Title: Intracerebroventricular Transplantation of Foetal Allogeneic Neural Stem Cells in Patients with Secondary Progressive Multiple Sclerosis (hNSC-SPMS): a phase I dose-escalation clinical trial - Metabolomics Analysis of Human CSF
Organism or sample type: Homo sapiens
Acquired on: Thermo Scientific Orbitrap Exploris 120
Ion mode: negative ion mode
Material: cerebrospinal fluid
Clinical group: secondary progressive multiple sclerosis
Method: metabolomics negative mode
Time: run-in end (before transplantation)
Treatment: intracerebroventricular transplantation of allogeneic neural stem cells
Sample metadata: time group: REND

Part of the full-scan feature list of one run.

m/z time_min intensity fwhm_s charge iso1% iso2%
374.045 3.69 1.7e5 5 - - -
876.507 3.69 1.5e5 4 - - -
587.339 3.69 1.1e5 4 - - -
818.213 3.70 1.3e6 3 - - -
136.892 3.70 1.2e6 4 - - -
819.211 3.70 1.1e6 3 1 34 13
275.054 3.70 8.4e5 3 - - -
243.053 3.70 7.2e5 4 - - -
74.991 3.70 5.3e5 3 - - -
92.022 3.70 4.9e5 3 - - -
447.064 3.70 3.9e5 3 - - -
317.072 3.70 3.6e5 4 - - -
523.134 3.70 3.5e5 2 - - -
226.062 3.70 3.2e5 4 - - -
801.197 3.70 3.2e5 3 - - -
537.150 3.70 2.8e5 3 - - -
802.196 3.70 2.7e5 4 - - -
321.063 3.70 2.5e5 4 - - -
576.161 3.70 2.3e5 4 - - -
953.123 3.70 2.2e5 7 - - -
746.118 3.70 2.0e5 3 - - -
846.203 3.70 1.9e5 5 - - -
371.066 3.70 1.8e5 4 - - -
847.203 3.70 1.7e5 3 - - -
512.362 3.70 1.7e5 5 - - -
421.148 3.70 1.6e5 3 - - -
611.383 3.70 1.6e5 3 - - -
153.869 3.70 1.4e5 1 - - -
375.042 3.70 1.3e5 2 - - -
365.164 3.70 4.6e5 5 - - -
521.083 3.70 4.2e5 3 - - -
277.051 3.70 3.1e5 4 - - -
132.900 3.70 2.3e5 4 - - -
465.110 3.70 2.1e5 3 - - -
74.990 3.70 2.1e5 5 - - -
248.582 3.70 1.5e5 1 - - -
137.892 3.70 1.4e5 4 - - -
168.041 3.71 3.1e5 4 - - -
92.025 3.71 2.4e5 5 - - -
227.022 3.71 2.3e5 5 - - -
299.081 3.71 2.3e5 11 - - -
242.067 3.71 1.5e5 4 - - -
299.026 3.71 4.3e5 3 - - -
247.044 3.71 2.1e5 4 - - -
160.943 3.71 1.9e5 6 - - -
159.942 3.72 2.7e5 11 - - -
211.047 3.72 2.2e5 4 - - -
747.116 3.72 2.0e5 3 - - -
221.067 3.72 1.3e5 25 - - -
748.148 3.72 1.3e6 2 1 64 41
523.062 3.72 5.2e5 2 1 46 22
745.118 3.72 3.7e5 3 - - -
316.079 3.72 2.5e5 6 - - -
82.954 3.72 2.4e5 5 - - -
655.123 3.73 5.9e5 2 1 48 37
522.083 3.73 1.7e5 2 - - -
99.926 3.73 7.1e5 10 - - -
824.145 3.73 5.2e5 2 - - -
825.145 3.73 4.4e5 2 1 71 37
641.107 3.73 3.1e5 2 - - -
112.955 3.73 1.9e5 6 - - -
656.068 3.73 1.4e5 2 - - -
879.085 3.73 1.2e6 2 1 69 -
761.150 3.73 5.2e5 2 1 77 46
882.084 3.73 5.1e5 1 - - -
731.121 3.73 2.0e5 2 - - -
601.094 3.73 1.9e5 2 - - -
389.077 3.73 1.6e5 2 - - -
447.082 3.73 1.3e5 5 - - -
297.153 3.73 1.1e5 2 - - -
753.102 3.73 9.6e4 1 - - -
895.154 3.74 5.0e5 3 1 59 -
857.093 3.74 3.2e5 2 1 74 107
954.232 3.74 1.6e5 3 - - -
729.178 3.74 1.5e5 4 - - -
821.116 3.74 7.4e5 2 1 60 46
285.083 3.74 3.5e5 3 - - -
594.376 3.74 2.2e5 5 - - -
648.128 3.74 1.6e5 3 - - -
256.846 3.74 1.3e5 4 - - -
167.046 3.74 1.2e5 2 - - -
269.249 3.74 8.6e4 3 - - -
581.141 3.75 3.7e5 2 1 43 -
377.299 3.75 2.0e5 3 - - -
731.066 3.75 1.6e5 2 - - -
222.125 3.75 1.4e5 4 - - -
411.170 3.75 1.1e5 3 - - -
88.004 3.75 1.2e6 2 - - -
155.002 3.75 1.0e6 2 - - -
507.122 3.75 8.9e5 6 1 37 28
367.262 3.75 6.7e5 3 1 20 -
804.107 3.75 3.4e5 2 1 75 45
617.482 3.75 2.1e5 6 1 42 -
240.077 3.75 2.0e5 3 - - -
225.008 3.75 1.9e5 2 - - -
453.271 3.75 1.8e5 2 - - -
403.325 3.75 1.7e5 3 - - -
535.098 3.75 1.7e5 2 - - -
207.106 3.75 1.5e5 4 - - -
163.040 3.75 1.3e5 2 - - -
965.195 3.75 8.2e4 2 - - -
72.993 3.75 8.0e4 2 - - -
222.121 3.75 6.8e4 3 - - -
299.099 3.76 7.4e5 9 - - -
373.045 3.76 7.0e5 6 - - -
87.009 3.76 5.0e5 8 - - -
473.385 3.76 4.5e5 4 - - -
803.106 3.76 4.0e5 3 - - -
248.080 3.76 3.3e5 9 - - -
425.185 3.76 3.1e5 4 1 23 -
850.490 3.76 2.9e5 4 - - -
160.938 3.76 1.9e5 2 - - -
241.217 3.76 1.8e5 16 - - -
343.171 3.76 1.8e5 2 - - -
140.986 3.76 1.6e5 2 - - -
136.863 3.76 1.5e5 4 - - -
237.098 3.76 1.3e5 2 - - -
201.077 3.76 1.2e5 2 - - -
372.294 3.76 1.2e5 3 - - -
175.061 3.76 1.1e5 1 - - -
300.044 3.76 1.1e5 3 - - -
721.093 3.76 1.0e5 1 - - -
173.046 3.76 9.9e4 2 - - -
468.289 3.76 8.8e4 1 - - -
658.157 3.76 8.5e4 3 - - -
133.051 3.76 7.5e4 2 - - -
128.035 3.76 1.1e6 1 - - -
417.341 3.76 5.4e5 4 1 23 -
645.130 3.76 4.2e5 4 - - -
593.373 3.76 3.6e5 4 - - -
103.004 3.76 3.3e5 2 - - -
329.288 3.76 2.9e5 2 - - -
701.594 3.76 2.3e5 3 1 50 -
281.249 3.76 2.3e5 12 - - -
240.081 3.76 1.5e5 3 - - -
159.066 3.76 1.5e5 3 - - -
743.194 3.76 1.2e5 4 - - -
171.066 3.76 1.2e5 2 - - -
215.092 3.76 1.2e5 3 - - -
419.328 3.76 1.1e5 4 - - -
448.064 3.76 1.0e5 2 - - -
198.932 3.76 9.9e4 2 - - -
287.994 3.76 8.2e4 2 - - -
116.035 3.76 8.1e4 2 - - -
221.121 3.77 1.3e6 5 - - -
155.002 3.77 1.2e6 1 - - -
103.040 3.77 1.1e6 2 - - -
893.156 3.77 6.6e5 4 1 83 -
403.306 3.77 5.6e5 5 1 31 -
902.522 3.77 3.1e5 2 1 54 -
449.295 3.77 2.9e5 4 - - -
253.217 3.77 2.9e5 2 - - -
876.506 3.77 2.8e5 4 1 60 -
117.019 3.77 2.7e5 2 - - -
129.056 3.77 2.6e5 5 - - -
94.981 3.77 2.1e5 2 - - -
121.030 3.77 1.8e5 3 - - -
341.109 3.77 1.7e5 2 - - -
683.172 3.77 1.4e5 9 - - -
131.035 3.77 1.4e5 4 - - -
843.659 3.77 1.4e5 2 - - -
789.613 3.77 1.4e5 4 - - -
117.056 3.77 1.3e5 2 - - -
75.009 3.77 1.3e5 4 - - -
516.391 3.77 1.3e5 2 - - -
700.529 3.77 1.2e5 2 - - -
607.203 3.77 1.0e5 2 - - -
804.160 3.77 8.1e4 2 - - -
587.339 3.77 8.0e4 2 - - -
805.159 3.77 7.9e4 2 - - -
685.170 3.77 7.5e4 1 - - -
93.001 3.77 7.2e4 5 - - -
830.592 3.77 1.0e6 3 1 50 20
804.576 3.77 9.4e5 2 1 43 12
868.607 3.77 9.1e5 2 1 52 30
778.560 3.77 7.8e5 2 1 55 -
136.892 3.77 6.6e5 1 - - -
445.085 3.77 6.6e5 6 1 33 -
593.122 3.77 6.5e5 10 1 52 34
669.175 3.77 5.9e5 2 1 50 26
256.236 3.77 3.8e5 15 - - -
854.592 3.77 3.2e5 3 1 63 -
685.116 3.77 3.1e5 2 1 53 35
820.563 3.77 3.1e5 2 1 65 -
768.532 3.77 3.0e5 2 1 44 34
669.120 3.77 2.9e5 4 - - -
794.548 3.77 2.8e5 2 - - -
377.290 3.77 2.8e5 3 - - -
892.607 3.77 2.7e5 2 1 52 -
816.576 3.77 2.5e5 2 1 56 -
795.551 3.77 2.3e5 1 - - -
842.592 3.77 2.3e5 2 1 48 -
869.675 3.77 1.9e5 2 - - -
179.035 3.77 1.8e5 2 - - -
617.231 3.77 1.7e5 2 - - -
474.388 3.77 1.5e5 3 - - -
871.691 3.77 1.5e5 3 1 54 -
926.522 3.77 1.4e5 2 - - -
897.153 3.77 1.3e5 3 - - -
852.613 3.77 1.3e5 2 1 53 -
878.591 3.77 1.2e5 2 - - -
802.597 3.77 1.2e5 2 - - -
375.042 3.77 1.2e5 3 - - -
684.173 3.77 1.0e5 3 - - -
547.422 3.77 9.5e4 2 - - -
419.152 3.77 8.7e4 3 - - -
789.144 3.77 7.8e4 1 - - -
161.914 3.77 7.8e4 2 - - -
311.099 3.77 7.6e4 19 - - -
828.575 3.77 7.4e4 2 - - -
351.203 3.77 1.1e6 3 1 12 -
655.159 3.77 7.4e5 3 1 64 39
670.121 3.77 2.2e5 4 1 42 -
519.104 3.77 1.7e5 2 - - -
826.597 3.77 1.3e5 2 1 83 -
221.800 3.77 1.3e5 2 - - -
306.196 3.77 1.2e5 4 - - -
223.082 3.77 1.1e5 14 - - -
179.056 3.77 9.3e4 13 - - -
653.143 3.77 9.1e4 6 - - -
225.796 3.77 9.0e4 1 - - -
524.134 3.77 9.0e4 9 - - -
403.270 3.77 8.6e4 4 - - -
225.032 3.77 8.1e4 2 - - -
167.837 3.78 2.0e5 1 - - -
223.798 3.78 1.5e5 2 - - -
169.834 3.78 1.4e5 2 - - -
465.110 3.78 7.2e4 4 - - -
187.098 3.78 2.5e5 2 - - -
173.082 3.78 2.1e5 3 - - -
214.833 3.78 7.7e4 2 - - -
521.137 3.79 1.1e6 17 1 36 -
145.051 3.79 2.3e5 3 - - -
217.003 3.79 7.1e5 2 - - -
160.936 3.79 3.0e5 3 - - -
187.010 3.79 2.5e5 1 - - -
235.974 3.79 2.4e5 2 - - -
236.971 3.79 2.3e5 2 - - -
115.040 3.79 2.0e5 7 - - -
134.047 3.79 1.8e5 8 - - -
202.987 3.79 1.7e5 2 - - -
171.028 3.79 1.2e5 1 - - -
419.320 3.79 8.3e4 2 - - -
201.026 3.80 9.3e5 1 1 5 14
234.976 3.80 5.9e5 2 - - -
156.991 3.80 3.4e5 2 - - -
100.934 3.80 3.0e5 3 - - -
143.071 3.80 1.6e5 4 - - -
202.026 3.80 1.1e5 1 - - -
146.966 3.80 1.1e5 1 - - -
144.923 3.80 1.0e5 2 - - -
119.947 3.80 8.8e4 1 - - -
315.181 3.80 8.6e4 2 - - -
208.935 3.80 7.9e4 1 - - -
173.118 3.80 6.7e4 3 - - -
142.975 3.80 6.5e4 2 - - -
196.902 3.80 1.1e6 1 - - -
101.024 3.80 5.6e5 9 - - -
171.103 3.80 4.1e5 3 1 11 -
149.061 3.80 2.1e5 4 - - -
157.087 3.80 2.1e5 5 - - -
185.118 3.80 1.6e5 2 - - -
92.928 3.80 6.9e4 2 - - -
187.134 3.80 6.6e4 2 - - -
118.924 3.81 1.1e6 1 - - -
242.176 3.81 1.7e5 1 - - -
174.954 3.81 1.0e5 2 - - -
163.076 3.81 6.5e4 2 - - -
65.015 3.81 5.4e5 17 - - -
103.004 3.81 5.1e5 2 - - -
122.970 3.81 3.7e5 1 - - -
180.941 3.81 2.9e5 2 - - -
201.893 3.81 2.8e5 1 - - -
416.814 3.81 1.9e5 1 - - -
418.810 3.81 1.9e5 1 - - -
161.914 3.81 1.7e5 2 - - -
213.150 3.81 1.6e5 1 - - -
158.993 3.81 1.5e5 2 - - -
122.072 3.81 1.3e5 3 - - -
358.843 3.81 1.3e5 1 - - -
119.924 3.81 1.3e5 1 - - -
311.169 3.81 1.3e5 2 - - -
438.816 3.81 8.5e4 1 - - -
518.953 3.81 7.6e4 1 - - -
202.890 3.81 7.6e4 1 - - -
72.993 3.81 6.7e4 2 - - -
96.960 3.82 1.3e6 2 - - -
98.972 3.82 9.4e5 2 - - -
278.870 3.82 5.7e5 2 1 20 -
277.874 3.82 5.0e5 2 - - -
178.945 3.82 4.1e5 2 - - -
96.976 3.82 2.3e5 2 - - -
176.949 3.82 2.1e5 2 - - -
156.997 3.82 1.6e5 2 - - -
436.821 3.82 1.4e5 1 - - -
196.885 3.82 1.3e5 2 - - -
516.956 3.82 1.2e5 1 - - -
240.908 3.82 1.1e5 2 - - -
143.108 3.82 1.0e5 4 - - -
234.820 3.82 8.9e4 2 - - -
318.885 3.82 8.6e4 1 - - -
158.925 3.82 7.8e4 2 - - -
173.009 3.82 7.5e4 2 - - -
292.899 3.82 6.6e4 2 - - -
354.852 3.82 2.6e5 2 1 26 97
238.912 3.82 2.1e5 2 - - -
236.916 3.82 1.9e5 2 - - -
290.903 3.82 1.1e5 2 - - -
316.890 3.82 9.9e4 18 - - -
138.890 3.82 7.1e4 2 - - -
258.918 3.82 7.1e4 2 - - -
256.922 3.82 6.8e4 2 - - -
238.892 3.82 6.7e4 2 - - -
372.862 3.82 6.5e4 2 - - -
257.176 3.82 5.2e5 1 - - -
157.123 3.82 3.8e5 2 - - -
338.795 3.82 2.9e5 4 - - -
132.900 3.82 2.7e5 6 - - -
334.797 3.82 2.6e5 3 - - -
339.796 3.82 2.0e5 3 - - -
575.104 3.82 1.2e5 2 1 34 42
93.021 3.82 1.1e5 2 - - -
573.103 3.82 9.9e4 2 - - -
204.904 3.82 9.3e4 2 - - -
325.184 3.82 7.9e4 2 - - -
574.104 3.82 7.2e4 2 - - -
569.105 3.82 7.1e4 2 - - -
135.895 3.83 6.4e5 7 1 5 33
340.796 3.83 4.6e5 3 1 15 31
162.893 3.83 4.1e5 4 - - -
240.871 3.83 4.0e5 4 - - -
337.796 3.83 3.0e5 4 - - -
160.893 3.83 2.9e5 4 - - -
238.870 3.83 2.6e5 5 - - -
237.871 3.83 2.5e5 4 - - -
88.988 3.83 2.4e5 5 - - -
156.895 3.83 2.2e5 5 - - -
336.796 3.83 1.6e5 3 - - -
161.894 3.83 1.6e5 4 - - -
236.870 3.83 1.6e5 4 - - -
242.873 3.83 1.6e5 4 - - -
352.856 3.83 1.2e5 5 1 28 -
346.056 3.83 9.6e4 6 - - -
572.104 3.83 8.6e4 2 - - -
133.014 3.83 8.5e4 9 - - -
202.903 3.83 6.5e4 2 - - -
171.139 3.83 4.1e5 2 1 9 -
159.894 3.83 2.8e5 4 - - -
234.872 3.83 2.6e5 4 - - -
164.896 3.83 1.7e5 4 - - -
158.893 3.83 1.5e5 4 - - -
143.916 3.83 7.3e4 4 - - -
255.197 3.83 6.6e4 1 - - -
172.958 3.84 2.0e5 11 - - -
147.947 3.84 1.6e5 9 - - -
239.871 3.84 1.4e5 4 - - -
271.228 3.84 1.0e5 4 - - -
297.244 3.84 9.2e4 11 - - -
149.945 3.84 6.9e4 8 - - -
114.936 3.85 5.0e5 5 - - -
130.931 3.85 3.2e5 6 - - -
269.212 3.85 1.7e5 8 - - -
185.155 3.85 1.4e5 2 - - -
212.835 3.85 6.9e4 6 - - -
132.929 3.85 1.4e5 6 - - -
154.947 3.85 6.8e4 8 - - -
196.910 3.86 8.4e4 9 - - -
94.981 3.86 3.1e5 3 - - -
116.934 3.86 1.7e5 8 - - -
93.021 3.86 1.2e5 8 - - -
199.170 3.87 1.7e5 2 1 20 -
195.906 3.88 7.9e5 10 - - -
272.883 3.88 5.3e5 8 - - -
383.190 3.88 3.8e5 3 1 18 -
192.911 3.88 3.0e5 9 - - -
273.883 3.88 1.3e5 7 - - -
329.270 3.88 1.2e5 4 1 22 -
213.186 3.88 1.1e5 4 1 19 -
176.895 3.88 9.4e4 9 - - -
225.186 3.89 1.1e5 2 - - -
379.252 3.89 6.6e4 3 - - -
96.970 3.90 2.7e5 4 - - -
196.904 3.90 7.3e4 5 - - -
118.927 3.90 2.9e5 10 - - -
339.003 3.90 1.2e5 9 1 24 -
114.936 3.91 3.6e5 6 - - -
156.921 3.91 1.5e5 12 - - -
174.887 3.91 9.0e4 18 - - -
239.202 3.92 6.4e4 5 - - -
227.202 3.92 2.4e5 13 - - -
236.887 3.94 7.3e4 17 - - -
161.100 3.95 1.4e5 13 - - -
272.820 3.95 9.5e4 18 - - -
118.927 3.97 2.6e5 2 - - -
236.878 3.98 8.0e4 16 - - -
96.970 3.99 3.4e5 18 - - -
296.829 3.99 6.4e4 8 - - -
257.846 4.00 1.1e5 14 - - -
118.927 4.00 2.3e5 2 - - -
218.852 4.00 9.7e4 9 - - -
